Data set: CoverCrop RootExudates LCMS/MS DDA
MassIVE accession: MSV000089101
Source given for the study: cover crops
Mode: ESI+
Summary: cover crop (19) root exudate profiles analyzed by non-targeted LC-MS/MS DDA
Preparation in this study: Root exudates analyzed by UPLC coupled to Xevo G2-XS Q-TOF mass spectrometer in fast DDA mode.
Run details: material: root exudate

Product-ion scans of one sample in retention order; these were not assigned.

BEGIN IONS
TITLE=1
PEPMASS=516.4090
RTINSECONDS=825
121.0642 40
127.1449 40
234.1611 47
251.0424 56
327.2411 40
355.2842 56
356.2984 82
362.3577 47
473.3745 100
END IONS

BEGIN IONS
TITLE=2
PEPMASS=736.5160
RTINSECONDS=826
137.0933 18
155.0724 26
175.1442 21
183.1750 23
331.2161 55
336.1585 20
354.3131 21
421.1668 23
453.3524 21
493.3625 24
495.3119 17
523.4494 21
597.5403 17
654.9572 17
673.4904 23
702.3491 19
718.5598 24
736.5168 100
END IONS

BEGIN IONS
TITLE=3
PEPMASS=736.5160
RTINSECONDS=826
175.1225 61
239.1466 68
243.1013 71
281.0034 68
281.2511 84
369.1624 74
464.3136 100
493.3499 68
514.3665 65
522.2113 74
524.4374 87
537.4688 65
621.4479 97
645.5497 90
653.2575 65
683.5806 74
701.6713 65
718.5914 71
END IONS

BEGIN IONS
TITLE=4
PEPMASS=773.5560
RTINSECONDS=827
100.1169 44
141.0886 53
146.1068 47
227.2045 69
240.1544 44
245.1757 53
279.1054 100
327.2892 47
349.2534 58
354.2086 47
409.2952 60
431.4856 49
496.5587 49
505.3383 58
567.4646 71
574.4313 73
610.9578 89
737.4227 62
END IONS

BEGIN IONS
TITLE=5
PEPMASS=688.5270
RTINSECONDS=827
103.0817 21
115.0762 23
133.0840 44
209.0840 30
278.1783 22
371.2733 25
432.3210 24
469.2167 100
485.2915 24
503.3122 22
577.4318 33
579.1642 33
585.5751 25
603.5755 27
605.4884 25
647.4748 33
661.4243 23
674.0817 25
END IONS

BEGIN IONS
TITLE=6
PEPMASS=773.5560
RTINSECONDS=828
115.0711 15
175.1413 29
193.2016 27
233.1728 18
269.2027 64
353.0652 17
420.3368 14
457.3369 21
487.3839 17
535.2701 14
564.5059 15
647.4346 14
671.5588 58
677.4247 33
691.9505 14
725.5385 14
756.4389 22
773.5610 100
END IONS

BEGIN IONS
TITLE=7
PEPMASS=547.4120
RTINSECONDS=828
137.0543 39
167.0285 27
201.1317 35
205.2030 43
246.0482 100
319.1754 33
337.2490 40
351.2471 31
375.0754 33
388.2281 25
411.2576 24
530.4504 25
530.5070 68
END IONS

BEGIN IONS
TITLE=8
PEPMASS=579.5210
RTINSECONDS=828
100.1144 36
128.0677 11
128.0779 14
196.1466 8
210.1492 100
210.1606 26
211.1509 12
270.2520 8
296.2275 8
324.2622 8
325.2964 10
341.3268 20
412.2380 9
480.4422 18
517.4404 13
562.4804 7
562.5469 13
579.5126 18
END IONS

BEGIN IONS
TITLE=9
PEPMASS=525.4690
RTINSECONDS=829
89.0601 4
111.0566 4
128.0657 5
128.0743 11
182.1535 6
210.1506 100
211.1525 5
480.4406 13
481.4543 3
END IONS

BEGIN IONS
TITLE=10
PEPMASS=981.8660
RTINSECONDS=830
502.4110 35
502.4264 100
503.4266 20
503.4552 4
END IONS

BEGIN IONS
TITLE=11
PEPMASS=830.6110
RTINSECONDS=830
136.1085 7
196.1347 6
198.0933 5
211.1105 3
221.0893 3
232.1256 7
283.1827 3
355.0732 14
429.0868 3
444.3253 2
502.4193 3
567.9816 7
577.1152 3
641.7880 5
676.6140 4
721.5190 5
772.0103 3
830.6174 100
END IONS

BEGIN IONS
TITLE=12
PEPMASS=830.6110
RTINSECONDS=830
99.0817 2
221.0781 3
310.1124 2
355.0599 7
355.0731 16
413.2677 2
429.0865 5
503.1084 8
504.3524 3
613.4405 4
658.4897 3
663.4380 4
678.4487 3
682.1376 3
706.8833 2
784.5269 2
786.5689 5
830.6104 100
END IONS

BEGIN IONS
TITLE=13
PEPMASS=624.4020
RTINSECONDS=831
93.0628 27
115.0887 27
151.1443 36
183.0729 100
208.1339 32
210.1481 68
269.1648 53
291.1109 27
305.2108 27
311.2733 30
327.3350 41
365.2458 29
383.2957 50
384.3305 35
562.5342 35
570.5134 38
590.3857 42
606.5078 29
END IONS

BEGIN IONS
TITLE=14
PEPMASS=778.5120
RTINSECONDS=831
93.0661 70
121.0929 73
224.1659 63
269.0057 63
366.2387 83
372.1107 67
431.3787 73
502.1090 90
578.3174 77
629.4899 77
690.5369 67
697.3344 87
697.5780 100
697.6389 67
717.5296 67
732.4680 73
732.5022 70
762.5117 73
END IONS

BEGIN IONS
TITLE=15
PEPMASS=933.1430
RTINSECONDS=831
115.0776 7
253.1857 7
291.2250 6
345.2892 12
395.2744 6
413.2919 8
438.2135 5
452.8445 21
595.3461 10
645.5507 15
691.3013 6
733.5048 8
745.4945 5
811.7491 7
833.7089 10
882.6068 6
895.3516 6
933.1464 100
END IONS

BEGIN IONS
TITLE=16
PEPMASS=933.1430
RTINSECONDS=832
173.1182 6
348.2462 9
350.2560 7
365.2534 6
365.7702 20
422.7835 6
473.3022 8
483.3633 7
532.9131 41
848.4172 7
848.8138 7
877.6449 6
880.7415 6
881.7570 6
933.1413 100
END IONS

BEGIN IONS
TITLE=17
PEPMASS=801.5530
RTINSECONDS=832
99.0799 29
124.0862 18
280.1678 21
409.2737 25
465.3871 54
563.3854 17
573.4432 18
574.4137 18
645.6559 61
695.4965 23
699.4236 18
737.5049 24
756.5686 17
760.9418 23
762.4041 17
766.6202 21
778.0194 17
786.4900 100
END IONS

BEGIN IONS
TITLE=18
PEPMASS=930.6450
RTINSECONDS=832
182.1556 69
233.1718 64
266.1835 48
274.1735 50
279.0917 48
338.2311 57
371.2361 48
409.2901 52
430.2914 100
433.7919 48
603.5255 48
607.4241 48
783.5380 50
867.6133 79
913.5651 50
913.6105 50
913.9601 62
916.0399 64
END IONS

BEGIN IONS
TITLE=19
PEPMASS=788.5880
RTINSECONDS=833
97.1046 8
210.1490 6
283.2540 5
351.2384 5
364.9546 5
384.3381 10
429.1818 5
430.2964 5
451.2709 7
469.3482 7
508.9177 7
513.4645 4
547.3331 5
606.3831 5
695.4307 6
696.4313 5
731.6136 8
788.5902 100
END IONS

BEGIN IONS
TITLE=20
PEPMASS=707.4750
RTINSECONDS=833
175.1043 8
207.0338 5
213.0893 5
429.2521 4
483.3684 5
522.3186 5
568.3671 4
582.5135 8
583.5136 10
607.3895 6
632.5743 4
645.5814 4
661.3806 8
663.4468 17
663.4724 13
680.2217 4
690.5672 4
707.4837 100
END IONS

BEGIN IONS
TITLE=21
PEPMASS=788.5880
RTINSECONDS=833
162.0635 35
173.1154 42
244.9743 42
265.1705 44
312.2628 52
323.2491 38
328.1708 40
391.2456 37
438.3018 100
441.1796 40
472.3635 38
493.2258 63
551.5389 35
623.0020 38
635.3860 50
729.2402 35
748.9395 40
786.0167 65
END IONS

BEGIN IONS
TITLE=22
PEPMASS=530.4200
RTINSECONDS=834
102.9843 47
134.0748 30
192.1215 27
295.1626 34
303.2278 27
388.9717 26
421.2450 33
442.2461 30
459.3727 27
465.1405 100
470.9470 26
484.3176 96
520.4749 27
530.4141 25
END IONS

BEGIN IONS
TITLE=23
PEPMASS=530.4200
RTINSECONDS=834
91.0639 60
175.0150 47
217.1105 53
219.0440 38
252.1209 43
277.1605 40
338.3249 43
351.1269 100
358.3108 64
430.3814 51
489.3922 43
489.4032 74
490.4290 38
END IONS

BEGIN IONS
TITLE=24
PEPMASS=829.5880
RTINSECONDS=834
287.1577 29
300.6930 41
370.3821 100
394.7093 29
467.9636 32
528.3523 32
572.3873 27
586.1998 50
591.4827 39
600.1896 56
632.5842 36
649.5467 38
783.5313 30
786.3647 36
787.9979 30
788.4358 36
812.6191 45
END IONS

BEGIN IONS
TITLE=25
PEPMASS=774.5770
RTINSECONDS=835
95.0865 5
101.0570 6
121.0342 5
189.1799 12
217.1471 6
245.0934 6
251.1646 7
359.2582 5
408.9340 8
485.3439 6
560.4404 5
576.7166 7
593.4865 6
620.8766 5
689.5560 7
693.6218 5
729.5146 5
774.5850 100
END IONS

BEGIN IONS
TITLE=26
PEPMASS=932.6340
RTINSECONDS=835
97.0310 67
159.1353 77
308.2482 90
349.2446 63
357.2622 63
380.1429 67
476.2655 67
581.5795 80
623.0283 77
635.1663 97
694.4478 67
741.5225 63
749.4395 100
752.9769 77
815.5969 63
881.7867 67
903.7576 67
916.0993 67
END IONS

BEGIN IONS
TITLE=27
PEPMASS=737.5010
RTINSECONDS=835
59.0698 11
89.0562 7
100.1169 9
142.0815 7
173.1328 10
190.0958 8
191.0670 7
206.0909 8
227.2152 16
255.2064 8
374.2664 26
521.4592 8
537.3484 11
650.6244 8
657.6489 8
662.4536 8
710.3571 8
737.4966 100
END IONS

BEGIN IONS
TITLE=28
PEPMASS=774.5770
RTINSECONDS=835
168.1003 8
184.0825 10
207.1262 18
222.1046 6
245.9804 6
260.1635 6
264.0522 6
310.2857 7
359.2194 6
445.2616 6
489.2983 6
492.1876 11
513.2867 11
530.3624 6
589.9079 7
689.5222 6
756.5962 6
774.5742 100
END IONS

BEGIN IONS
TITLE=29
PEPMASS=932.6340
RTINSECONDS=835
308.2435 6
382.9348 14
513.1700 6
536.8505 7
556.7725 15
626.9397 8
663.4410 7
683.1101 9
850.9595 9
869.6440 5
871.6569 16
890.5656 10
892.8493 8
897.6221 6
932.6223 100
END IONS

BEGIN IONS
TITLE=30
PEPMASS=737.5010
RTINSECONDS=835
182.1169 4
211.1515 4
229.0376 9
229.0666 6
256.1779 7
291.2692 6
341.2741 7
347.2773 8
398.1528 5
404.1305 8
617.3463 6
635.4575 9
674.5558 5
709.9568 12
717.4858 5
720.6844 6
721.4676 5
737.5112 100
END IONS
